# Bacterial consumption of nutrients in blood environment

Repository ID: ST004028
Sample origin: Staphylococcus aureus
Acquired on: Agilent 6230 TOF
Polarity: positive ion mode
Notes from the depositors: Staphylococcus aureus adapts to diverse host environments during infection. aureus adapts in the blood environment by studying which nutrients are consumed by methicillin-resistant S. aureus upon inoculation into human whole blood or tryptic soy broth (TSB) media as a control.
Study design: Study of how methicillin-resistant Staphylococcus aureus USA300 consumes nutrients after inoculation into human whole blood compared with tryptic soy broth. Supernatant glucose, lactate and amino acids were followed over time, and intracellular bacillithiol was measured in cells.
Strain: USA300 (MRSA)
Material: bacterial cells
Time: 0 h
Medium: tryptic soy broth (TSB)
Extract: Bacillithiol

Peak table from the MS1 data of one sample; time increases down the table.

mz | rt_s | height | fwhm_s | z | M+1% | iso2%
408.343 | 8 | 1.4e4 | 9 | - | - | -
339.209 | 13 | 1.1e4 | 18 | - | - | -
431.226 | 15 | 7.1e3 | 14 | - | - | -
399.194 | 18 | 1.2e4 | 14 | - | - | -
466.346 | 19 | 8.1e3 | 8 | - | - | -
166.102 | 20 | 8.0e3 | 41 | - | - | -
280.169 | 21 | 1.2e4 | 15 | - | - | -
341.269 | 22 | 1.2e4 | 26 | - | - | -
280.165 | 23 | 1.1e4 | 19 | - | - | -
540.437 | 24 | 1.0e4 | 27 | - | - | -
369.266 | 24 | 1.0e4 | 21 | - | - | -
260.169 | 24 | 8.3e3 | 7 | - | - | -
263.183 | 24 | 7.9e3 | 26 | - | - | -
422.304 | 24 | 7.1e3 | 38 | - | - | -
149.116 | 25 | 1.2e4 | 12 | - | - | -
299.062 | 25 | 9.8e3 | 32 | - | - | -
144.115 | 25 | 7.5e3 | 11 | - | - | -
296.265 | 25 | 7.3e3 | 9 | - | - | -
377.204 | 27 | 7.5e3 | 11 | - | - | -
197.149 | 29 | 8.0e3 | 7 | - | - | -
206.145 | 29 | 7.5e3 | 28 | - | - | -
324.203 | 32 | 7.1e3 | 40 | - | - | -
152.074 | 34 | 9.9e3 | 17 | - | - | -
174.132 | 34 | 9.5e3 | 18 | - | - | -
259.188 | 34 | 9.2e3 | 17 | - | - | -
398.220 | 35 | 7.3e3 | 13 | - | - | -
172.184 | 37 | 1.4e4 | 22 | - | - | -
90.088 | 37 | 1.3e4 | 22 | - | - | -
323.186 | 37 | 7.4e3 | 19 | - | - | -
339.211 | 38 | 1.1e4 | 25 | - | - | -
174.128 | 39 | 8.1e3 | 9 | - | - | -
286.273 | 40 | 9.8e3 | 30 | - | - | -
169.127 | 40 | 7.0e3 | 29 | - | - | -
299.065 | 41 | 8.4e3 | 10 | - | - | -
296.266 | 41 | 8.1e3 | 20 | - | - | -
209.154 | 41 | 7.4e3 | 9 | - | - | -
341.268 | 43 | 1.0e4 | 16 | - | - | -
458.370 | 44 | 1.2e4 | 9 | - | - | -
285.108 | 44 | 7.9e3 | 11 | - | - | -
295.210 | 45 | 1.1e4 | 18 | - | - | -
377.212 | 46 | 7.4e3 | 9 | - | - | -
227.182 | 47 | 7.2e3 | 6 | - | - | -
460.303 | 48 | 8.5e3 | 8 | - | - | -
459.316 | 49 | 1.3e4 | 8 | - | - | -
540.216 | 49 | 7.6e3 | 47 | - | - | -
823.299 | 50 | 1.5e4 | 9 | - | - | -
369.266 | 50 | 1.0e4 | 14 | - | - | -
364.324 | 50 | 8.6e3 | 12 | - | - | -
305.246 | 50 | 7.2e3 | 8 | - | - | -
421.240 | 51 | 9.0e3 | 48 | - | - | -
450.306 | 51 | 7.7e3 | 4 | - | - | -
250.181 | 51 | 7.2e3 | 7 | - | - | -
151.106 | 52 | 1.4e4 | 6 | - | - | -
407.332 | 52 | 1.1e4 | 14 | - | - | -
57.029 | 52 | 8.5e3 | 9 | - | - | -
746.583 | 52 | 7.2e3 | 6 | - | - | -
560.522 | 53 | 1.5e4 | 5 | - | - | -
536.353 | 53 | 1.4e4 | 5 | - | - | -
607.353 | 53 | 9.8e3 | 5 | - | - | -
235.154 | 53 | 8.0e3 | 4 | - | - | -
565.366 | 53 | 7.8e3 | 47 | - | - | -
608.382 | 53 | 7.7e3 | 5 | - | - | -
123.090 | 54 | 2.8e4 | 6 | - | - | -
172.183 | 54 | 1.3e4 | 8 | - | - | -
241.108 | 54 | 9.3e3 | 16 | - | - | -
209.166 | 54 | 9.2e3 | 12 | - | - | -
197.154 | 54 | 9.0e3 | 28 | - | - | -
519.263 | 54 | 8.8e3 | 8 | - | - | -
115.089 | 55 | 1.1e4 | 13 | - | - | -
175.038 | 55 | 8.2e3 | 5 | - | - | -
733.599 | 56 | 2.6e4 | 11 | 1 | 52 | -
808.606 | 57 | 3.5e4 | 4 | - | - | -
782.591 | 57 | 3.1e4 | 4 | - | - | -
628.199 | 57 | 2.2e4 | 6 | - | - | -
530.345 | 58 | 3.4e4 | 9 | - | - | -
538.345 | 58 | 3.2e4 | 7 | - | - | -
935.513 | 58 | 2.6e4 | 5 | - | - | -
610.402 | 58 | 2.5e4 | 8 | - | - | -
602.466 | 58 | 2.1e4 | 8 | - | - | -
466.325 | 58 | 2.0e4 | 4 | - | - | -
163.130 | 58 | 1.5e4 | 12 | - | - | -
359.229 | 59 | 3.5e4 | 8 | - | - | -
463.137 | 59 | 3.4e4 | 8 | - | - | -
465.371 | 59 | 3.0e4 | 7 | - | - | -
452.216 | 59 | 2.9e4 | 7 | - | - | -
519.143 | 59 | 2.8e4 | 7 | 1 | 52 | -
445.125 | 59 | 2.8e4 | 7 | - | - | -
517.349 | 59 | 2.7e4 | 8 | - | - | -
485.287 | 59 | 2.5e4 | 7 | - | - | -
459.318 | 59 | 2.4e4 | 5 | - | - | -
505.337 | 59 | 2.4e4 | 12 | - | - | -
519.356 | 59 | 2.3e4 | 11 | - | - | -
305.172 | 59 | 2.3e4 | 22 | - | - | -
497.293 | 59 | 2.2e4 | 6 | - | - | -
569.338 | 59 | 2.1e4 | 7 | - | - | -
493.336 | 59 | 2.0e4 | 14 | - | - | -
589.439 | 59 | 1.6e4 | 4 | - | - | -
766.468 | 60 | 3.4e4 | 6 | 1 | 55 | -
654.338 | 60 | 3.3e4 | 8 | 1 | 41 | -
695.352 | 60 | 3.2e4 | 7 | - | - | -
1137.742 | 60 | 2.7e4 | 4 | 1 | 77 | -
697.360 | 60 | 2.6e4 | 7 | - | - | -
700.320 | 60 | 1.5e4 | 7 | - | - | -
569.242 | 62 | 2.1e4 | 7 | - | - | -
541.333 | 62 | 1.9e4 | 4 | - | - | -
435.247 | 63 | 3.2e4 | 12 | - | - | -
679.450 | 63 | 2.6e4 | 14 | - | - | -
441.325 | 63 | 2.2e4 | 7 | - | - | -
655.455 | 63 | 1.9e4 | 8 | - | - | -
881.363 | 63 | 1.6e4 | 14 | - | - | -
575.408 | 63 | 1.5e4 | 11 | - | - | -
333.301 | 64 | 3.5e4 | 9 | - | - | -
328.298 | 64 | 3.4e4 | 6 | - | - | -
474.311 | 64 | 3.0e4 | 8 | - | - | -
609.487 | 64 | 2.9e4 | 10 | - | - | -
298.287 | 64 | 2.8e4 | 10 | - | - | -
341.351 | 64 | 2.8e4 | 9 | - | - | -
205.091 | 64 | 2.8e4 | 8 | - | - | -
414.241 | 64 | 2.7e4 | 6 | - | - | -
342.331 | 64 | 2.6e4 | 8 | - | - | -
329.305 | 64 | 2.4e4 | 7 | - | - | -
325.321 | 64 | 2.4e4 | 9 | - | - | -
552.330 | 64 | 2.3e4 | 8 | - | - | -
312.312 | 64 | 2.3e4 | 5 | - | - | -
626.190 | 64 | 2.2e4 | 7 | - | - | -
453.392 | 64 | 2.1e4 | 8 | - | - | -
263.208 | 64 | 2.0e4 | 9 | - | - | -
503.329 | 64 | 1.9e4 | 8 | - | - | -
595.152 | 64 | 1.7e4 | 6 | - | - | -
253.289 | 65 | 3.6e4 | 8 | - | - | -
273.232 | 65 | 3.3e4 | 8 | - | - | -
219.180 | 65 | 3.2e4 | 8 | - | - | -
223.204 | 65 | 3.0e4 | 6 | - | - | -
667.525 | 65 | 2.9e4 | 11 | - | - | -
928.596 | 65 | 2.6e4 | 6 | - | - | -
506.406 | 65 | 2.5e4 | 7 | - | - | -
243.206 | 65 | 2.4e4 | 7 | - | - | -
204.142 | 65 | 2.3e4 | 7 | - | - | -
373.227 | 65 | 2.3e4 | 8 | - | - | -
296.276 | 65 | 2.2e4 | 11 | - | - | -
361.233 | 65 | 2.2e4 | 14 | - | - | -
218.165 | 65 | 2.1e4 | 7 | - | - | -
517.357 | 65 | 1.9e4 | 7 | - | - | -
435.364 | 65 | 1.7e4 | 9 | - | - | -
509.379 | 65 | 1.4e4 | 7 | - | - | -
376.262 | 66 | 3.4e4 | 7 | - | - | -
195.172 | 66 | 3.4e4 | 9 | - | - | -
421.349 | 66 | 2.9e4 | 14 | - | - | -
586.439 | 66 | 2.9e4 | 11 | - | - | -
661.156 | 66 | 2.9e4 | 7 | - | - | -
177.056 | 66 | 2.8e4 | 5 | - | - | -
264.093 | 66 | 2.7e4 | 6 | - | - | -
226.188 | 66 | 2.6e4 | 6 | - | - | -
169.157 | 66 | 2.6e4 | 9 | - | - | -
207.175 | 66 | 2.5e4 | 7 | - | - | -
281.258 | 66 | 2.5e4 | 10 | - | - | -
376.314 | 66 | 2.2e4 | 6 | - | - | -
327.013 | 66 | 2.0e4 | 6 | - | - | -
171.103 | 66 | 1.8e4 | 6 | - | - | -
615.442 | 66 | 1.5e4 | 6 | - | - | -
352.329 | 67 | 3.6e4 | 9 | - | - | -
197.188 | 67 | 3.2e4 | 7 | - | - | -
495.241 | 67 | 3.2e4 | 9 | - | - | -
820.595 | 67 | 3.0e4 | 7 | 1 | 62 | -
944.723 | 67 | 2.9e4 | 8 | 1 | 71 | -
478.225 | 67 | 2.3e4 | 6 | - | - | -
465.382 | 67 | 2.1e4 | 7 | - | - | -
597.421 | 67 | 2.1e4 | 7 | - | - | -
561.369 | 67 | 1.8e4 | 7 | - | - | -
478.294 | 67 | 1.7e4 | 5 | - | - | -
458.372 | 67 | 1.7e4 | 6 | - | - | -
183.175 | 68 | 3.0e4 | 7 | - | - | -
209.106 | 68 | 2.2e4 | 7 | - | - | -
181.141 | 68 | 2.0e4 | 7 | - | - | -
201.164 | 68 | 1.8e4 | 9 | - | - | -
487.363 | 69 | 3.2e4 | 279 | - | - | -
410.350 | 69 | 2.6e4 | 9 | - | - | -
451.363 | 69 | 2.4e4 | 9 | - | - | -
266.234 | 69 | 2.3e4 | 5 | - | - | -
322.298 | 69 | 2.1e4 | 7 | - | - | -
856.566 | 69 | 1.9e4 | 14 | - | - | -
155.109 | 70 | 3.2e4 | 10 | - | - | -
183.135 | 70 | 2.7e4 | 16 | - | - | -
469.117 | 70 | 2.6e4 | 9 | - | - | -
380.336 | 70 | 2.5e4 | 20 | - | - | -
169.122 | 70 | 2.5e4 | 9 | - | - | -
631.470 | 70 | 2.5e4 | 12 | - | - | -
457.350 | 70 | 2.4e4 | 26 | - | - | -
155.140 | 70 | 2.3e4 | 9 | - | - | -
482.395 | 70 | 2.3e4 | 4 | - | - | -
173.116 | 70 | 2.0e4 | 7 | - | - | -
468.391 | 70 | 2.0e4 | 11 | - | - | -
896.629 | 70 | 1.9e4 | 8 | - | - | -
233.185 | 70 | 1.8e4 | 6 | - | - | -
882.620 | 70 | 1.8e4 | 8 | - | - | -
125.095 | 70 | 1.8e4 | 11 | - | - | -
372.347 | 70 | 1.8e4 | 4 | - | - | -
501.358 | 70 | 1.7e4 | 11 | - | - | -
541.242 | 70 | 1.5e4 | 323 | - | - | -
573.426 | 70 | 1.3e4 | 4 | - | - | -
452.373 | 70 | 1.3e4 | 4 | - | - | -
345.203 | 70 | 1.2e4 | 9 | - | - | -
1015.671 | 70 | 1.1e4 | 4 | - | - | -
689.512 | 71 | 3.0e4 | 13 | 1 | 46 | -
141.127 | 71 | 2.9e4 | 11 | - | - | -
801.567 | 71 | 2.8e4 | 14 | 1 | 56 | -
531.389 | 71 | 2.5e4 | 12 | - | - | -
146.069 | 71 | 2.4e4 | 8 | - | - | -
293.217 | 71 | 2.4e4 | 6 | - | - | -
695.478 | 71 | 2.2e4 | 12 | - | - | -
637.410 | 71 | 2.0e4 | 6 | - | - | -
924.664 | 71 | 1.8e4 | 16 | - | - | -
141.092 | 71 | 1.8e4 | 10 | - | - | -
151.114 | 71 | 1.7e4 | 8 | - | - | -
753.502 | 71 | 1.7e4 | 5 | - | - | -
748.551 | 71 | 1.6e4 | 10 | - | - | -
317.150 | 71 | 1.6e4 | 6 | - | - | -
180.143 | 71 | 1.3e4 | 7 | - | - | -
169.086 | 71 | 1.3e4 | 8 | - | - | -
185.149 | 72 | 3.0e4 | 8 | - | - | -
335.282 | 72 | 2.9e4 | 4 | - | - | -
161.127 | 72 | 2.2e4 | 8 | - | - | -
53.003 | 72 | 2.0e4 | 40 | - | - | -
55.029 | 72 | 1.9e4 | 30 | - | - | -
136.110 | 72 | 1.9e4 | 24 | - | - | -
186.143 | 72 | 1.8e4 | 17 | - | - | -
188.123 | 72 | 1.5e4 | 7 | - | - | -
329.286 | 72 | 1.5e4 | 6 | - | - | -
711.096 | 72 | 1.4e4 | 12 | - | - | -
57.030 | 72 | 1.4e4 | 23 | - | - | -
826.219 | 72 | 1.4e4 | 10 | - | - | -
768.160 | 72 | 1.2e4 | 11 | - | - | -
358.984 | 72 | 1.2e4 | 4 | - | - | -
964.472 | 72 | 1.2e4 | 19 | - | - | -
70.066 | 73 | 3.6e4 | 46 | - | - | -
764.571 | 73 | 3.5e4 | 20 | 1 | 56 | -
71.050 | 73 | 2.9e4 | 41 | - | - | -
186.061 | 73 | 2.8e4 | 4 | - | - | -
619.445 | 73 | 2.4e4 | 7 | - | - | -
287.228 | 73 | 2.2e4 | 6 | - | - | -
614.479 | 73 | 2.0e4 | 16 | - | - | -
98.095 | 73 | 1.6e4 | 32 | - | - | -
472.114 | 73 | 1.4e4 | 8 | - | - | -
763.531 | 73 | 1.2e4 | 6 | - | - | -
747.549 | 74 | 2.4e4 | 16 | - | - | -
73.028 | 74 | 1.9e4 | 7 | - | - | -
110.060 | 74 | 1.3e4 | 6 | - | - | -
694.496 | 75 | 3.5e4 | 11 | - | - | -
891.587 | 75 | 2.0e4 | 4 | - | - | -
305.169 | 75 | 1.8e4 | 17 | - | - | -
702.527 | 75 | 1.5e4 | 4 | - | - | -
805.589 | 75 | 1.3e4 | 14 | - | - | -
719.359 | 75 | 1.3e4 | 4 | - | - | -
835.536 | 75 | 1.3e4 | 6 | - | - | -
887.571 | 76 | 3.2e4 | 5 | 1 | 58 | -
144.131 | 76 | 2.8e4 | 9 | - | - | -
515.416 | 76 | 2.6e4 | 162 | 1 | 38 | -
809.584 | 76 | 2.3e4 | 5 | 1 | 66 | -
910.645 | 76 | 1.9e4 | 9 | - | - | -
379.309 | 76 | 1.7e4 | 9 | - | - | -
151.109 | 76 | 1.5e4 | 6 | - | - | -
659.503 | 76 | 1.4e4 | 11 | - | - | -
99.081 | 76 | 1.3e4 | 7 | - | - | -
175.167 | 76 | 1.2e4 | 5 | - | - | -
1066.496 | 76 | 1.1e4 | 10 | - | - | -
863.634 | 76 | 1.1e4 | 6 | - | - | -
454.386 | 77 | 3.1e4 | 6 | - | - | -
440.133 | 77 | 2.8e4 | 7 | - | - | -
391.292 | 77 | 2.7e4 | 7 | - | - | -
299.264 | 77 | 2.2e4 | 4 | - | - | -
418.152 | 77 | 1.9e4 | 7 | - | - | -
585.272 | 77 | 1.9e4 | 295 | - | - | -
931.596 | 77 | 1.7e4 | 8 | - | - | -
217.174 | 77 | 1.3e4 | 6 | - | - | -
57.069 | 78 | 3.6e4 | 35 | - | - | -
498.404 | 78 | 3.5e4 | 8 | - | - | -
177.148 | 78 | 3.0e4 | 30 | - | - | -
128.109 | 78 | 3.0e4 | 10 | - | - | -
512.418 | 78 | 2.6e4 | 4 | - | - | -
440.216 | 78 | 2.5e4 | 32 | - | - | -
629.297 | 78 | 2.4e4 | 11 | - | - | -
161.132 | 78 | 2.3e4 | 14 | - | - | -
411.053 | 78 | 2.1e4 | 25 | - | - | -
549.083 | 78 | 1.9e4 | 13 | - | - | -
265.198 | 78 | 1.8e4 | 11 | - | - | -
368.428 | 78 | 1.8e4 | 14 | - | - | -
605.146 | 78 | 1.7e4 | 12 | - | - | -
202.218 | 78 | 1.5e4 | 13 | - | - | -
76.046 | 78 | 1.4e4 | 12 | - | - | -
214.255 | 78 | 1.4e4 | 14 | - | - | -
879.637 | 78 | 1.4e4 | 10 | - | - | -
513.322 | 79 | 2.9e4 | 7 | 1 | 43 | -
272.261 | 79 | 2.9e4 | 37 | - | - | -
561.400 | 79 | 2.7e4 | 8 | - | - | -
485.284 | 79 | 2.7e4 | 6 | - | - | -
336.323 | 79 | 2.7e4 | 198 | - | - | -
547.385 | 79 | 2.5e4 | 5 | - | - | -
152.144 | 79 | 2.4e4 | 14 | - | - | -
157.132 | 79 | 1.8e4 | 16 | - | - | -
108.081 | 79 | 1.8e4 | 22 | - | - | -
286.277 | 79 | 1.7e4 | 21 | - | - | -
189.195 | 79 | 1.7e4 | 16 | - | - | -
673.323 | 79 | 1.7e4 | 29 | - | - | -
495.306 | 79 | 1.6e4 | 5 | - | - | -
467.359 | 79 | 1.3e4 | 7 | - | - | -
173.089 | 80 | 3.2e4 | 9 | - | - | -
279.213 | 80 | 2.7e4 | 26 | - | - | -
539.382 | 80 | 2.5e4 | 7 | - | - | -
272.083 | 80 | 1.8e4 | 8 | - | - | -
717.547 | 80 | 1.7e4 | 14 | - | - | -
601.465 | 80 | 1.6e4 | 19 | - | - | -
438.210 | 80 | 1.4e4 | 8 | - | - | -
945.596 | 80 | 1.4e4 | 7 | - | - | -
445.199 | 80 | 1.4e4 | 17 | - | - | -
509.239 | 80 | 1.2e4 | 5 | - | - | -
152.075 | 80 | 1.1e4 | 13 | - | - | -
943.629 | 80 | 1.0e4 | 10 | - | - | -
190.106 | 81 | 3.5e4 | 7 | - | - | -
677.372 | 81 | 3.0e4 | 4 | - | - | -
541.385 | 81 | 2.9e4 | 9 | - | - | -
1005.432 | 81 | 2.4e4 | 16 | 1 | 65 | 80
535.301 | 81 | 2.2e4 | 10 | - | - | -
324.122 | 81 | 1.9e4 | 6 | - | - | -
329.085 | 81 | 1.5e4 | 4 | - | - | -
621.425 | 81 | 1.4e4 | 4 | - | - | -
472.121 | 81 | 1.3e4 | 12 | - | - | -
90.087 | 81 | 1.3e4 | 52 | - | - | -
775.581 | 81 | 1.2e4 | 11 | - | - | -
1008.464 | 81 | 1.2e4 | 14 | - | - | -
138.041 | 81 | 1.2e4 | 12 | - | - | -
156.138 | 81 | 1.1e4 | 14 | - | - | -
266.187 | 81 | 1.1e4 | 10 | - | - | -
441.219 | 81 | 9.9e3 | 6 | - | - | -
399.303 | 82 | 3.3e4 | 7 | - | - | -
679.336 | 82 | 3.1e4 | 4 | - | - | -
658.405 | 82 | 2.8e4 | 4 | - | - | -
243.140 | 82 | 2.7e4 | 4 | - | - | -
245.132 | 82 | 2.6e4 | 5 | - | - | -
220.123 | 82 | 2.5e4 | 16 | - | - | -
115.108 | 82 | 2.1e4 | 12 | - | - | -
586.457 | 82 | 1.8e4 | 4 | - | - | -
658.504 | 82 | 1.5e4 | 4 | - | - | -
65.018 | 82 | 1.4e4 | 17 | - | - | -
110.096 | 83 | 3.4e4 | 6 | - | - | -
142.122 | 83 | 2.0e4 | 22 | - | - | -
217.114 | 83 | 1.6e4 | 4 | - | - | -
268.216 | 83 | 1.3e4 | 15 | - | - | -
577.485 | 83 | 9.7e3 | 6 | - | - | -
216.128 | 84 | 2.5e4 | 4 | - | - | -
326.257 | 84 | 2.3e4 | 4 | - | - | -
394.249 | 84 | 1.3e4 | 20 | - | - | -
833.629 | 84 | 1.1e4 | 9 | - | - | -
1159.997 | 84 | 1.0e4 | 4 | - | - | -
151.104 | 85 | 1.5e4 | 9 | - | - | -
155.115 | 85 | 1.2e4 | 5 | - | - | -
350.164 | 85 | 8.9e3 | 4 | - | - | -
391.290 | 86 | 3.3e4 | 176 | - | - | -
297.065 | 86 | 2.3e4 | 57 | - | - | -
551.505 | 86 | 2.3e4 | 14 | - | - | -
226.182 | 86 | 1.8e4 | 215 | - | - | -
462.217 | 86 | 1.5e4 | 233 | - | - | -
319.246 | 86 | 9.3e3 | 5 | - | - | -
412.187 | 86 | 9.3e3 | 4 | - | - | -
666.688 | 87 | 3.5e4 | 14 | 1 | 46 | -
596.277 | 87 | 1.5e4 | 157 | - | - | -
540.214 | 87 | 1.1e4 | 12 | - | - | -
598.277 | 87 | 1.1e4 | 9 | - | - | -
175.039 | 87 | 9.0e3 | 4 | - | - | -
86.061 | 87 | 8.1e3 | 6 | - | - | -
90.060 | 88 | 2.5e4 | 28 | - | - | -
439.383 | 88 | 2.4e4 | 19 | - | - | -
174.141 | 88 | 1.9e4 | 5 | - | - | -
645.559 | 88 | 1.2e4 | 8 | - | - | -
546.406 | 88 | 1.0e4 | 159 | - | - | -
587.550 | 89 | 2.6e4 | 47 | - | - | -
644.565 | 89 | 2.5e4 | 4 | - | - | -
642.442 | 89 | 2.2e4 | 14 | - | - | -
513.500 | 89 | 1.6e4 | 10 | - | - | -
957.649 | 89 | 1.5e4 | 15 | - | - | -
625.399 | 89 | 1.4e4 | 8 | - | - | -
556.443 | 89 | 1.3e4 | 319 | - | - | -
91.075 | 89 | 1.2e4 | 18 | - | - | -
669.377 | 89 | 1.2e4 | 13 | - | - | -
571.473 | 89 | 9.9e3 | 4 | - | - | -
128.106 | 90 | 2.6e4 | 27 | - | - | -
468.112 | 90 | 2.5e4 | 7 | - | - | -
528.410 | 90 | 2.3e4 | 40 | - | - | -
515.242 | 90 | 2.1e4 | 4 | - | - | -
570.460 | 90 | 2.1e4 | 319 | - | - | -
575.420 | 90 | 2.1e4 | 4 | - | - | -
823.300 | 90 | 1.8e4 | 31 | - | - | -
72.045 | 90 | 1.8e4 | 21 | - | - | -
472.114 | 90 | 1.8e4 | 10 | - | - | -
506.479 | 90 | 1.7e4 | 15 | - | - | -
161.128 | 90 | 1.7e4 | 10 | - | - | -
416.051 | 90 | 1.6e4 | 9 | - | - | -
596.378 | 90 | 1.5e4 | 13 | - | - | -
540.331 | 90 | 1.5e4 | 307 | - | - | -
385.171 | 90 | 1.4e4 | 14 | - | - | -
87.084 | 90 | 1.4e4 | 22 | - | - | -
